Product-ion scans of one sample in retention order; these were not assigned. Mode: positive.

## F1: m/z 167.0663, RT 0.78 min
112.993;9
138.820;16
141.122;22
150.091;13
167.068;100

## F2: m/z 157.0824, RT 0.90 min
84.957;16
99.038;17
113.064;20
130.106;12
138.054;18
139.048;15
140.149;22
143.990;17
157.084;100

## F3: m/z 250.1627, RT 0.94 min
100.115;16
153.095;20
163.097;21
184.135;24
204.155;37
205.040;22
205.214;8
215.025;17
215.093;17
232.154;13
233.071;18
233.101;16
250.165;100

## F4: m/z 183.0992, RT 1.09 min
90.946;21
95.088;39
101.063;21
111.082;30
123.082;22
125.059;28
125.079;25
125.095;18
127.076;32
131.976;26
137.092;19
137.136;27
138.054;22
138.099;18
139.071;21
141.954;21
147.084;28
155.109;35
156.139;22
159.969;100
162.059;32
165.095;30
166.097;27
166.950;27
167.070;39
167.110;29
177.983;47
183.097;68

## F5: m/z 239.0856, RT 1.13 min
117.088;59
125.166;15
139.093;59
147.101;72
149.098;54
162.089;49
163.072;62
164.078;62
192.066;72
193.122;77
216.178;100
221.074;56
222.127;59

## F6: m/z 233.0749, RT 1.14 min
116.076;13
125.097;11
169.018;10
169.088;10
181.081;10
181.811;5
187.093;6
193.026;6
197.041;12
197.120;7
199.095;12
206.066;7
215.127;9
215.271;14
217.095;20
217.143;16
231.263;4
233.079;100

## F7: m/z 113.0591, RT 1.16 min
85.066;13
113.059;100

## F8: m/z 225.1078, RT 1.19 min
99.044;13
103.007;11
105.048;12
126.059;7
137.094;20
145.103;21
159.967;9
162.143;23
165.100;10
167.110;18
177.128;14
182.082;25
191.019;19
207.056;19
208.143;16
209.081;18
225.110;100

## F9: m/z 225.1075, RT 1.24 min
95.088;27
141.961;26
143.074;22
153.125;22
165.087;18
203.021;20
205.055;29
207.059;25
207.133;19
209.118;17
225.109;100

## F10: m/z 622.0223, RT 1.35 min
144.066;54
154.978;74
167.071;46
204.066;74
207.070;89
248.941;57
250.912;86
267.935;63
269.941;80
271.934;71
282.146;54
291.947;46
294.936;57
308.148;49
309.149;69
317.103;97
329.947;57
331.947;80
338.906;77
353.928;66
354.947;66
354.977;100
393.970;71
413.992;83
433.981;69
455.988;66
463.538;97
540.022;89

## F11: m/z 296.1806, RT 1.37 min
122.081;12
136.074;7
165.084;7
167.032;13
170.946;10
183.098;100
183.138;11
183.972;4
184.106;26
185.106;11
185.139;8
185.977;13
199.064;10
210.999;10
263.161;11
272.009;17
273.038;11
278.092;7

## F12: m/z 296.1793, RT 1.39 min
136.071;10
143.111;21
155.016;11
165.084;12
166.086;8
183.099;100
184.103;20
185.101;9
201.090;11
201.112;7
215.104;16
233.043;11
279.047;12
279.113;9
294.095;13

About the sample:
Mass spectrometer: maXis
Study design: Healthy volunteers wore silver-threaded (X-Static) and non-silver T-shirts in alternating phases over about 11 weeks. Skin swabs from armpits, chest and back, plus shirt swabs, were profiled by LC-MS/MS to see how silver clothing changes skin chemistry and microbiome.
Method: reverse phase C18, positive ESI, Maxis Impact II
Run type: blank
Study: Lululemon clothes study
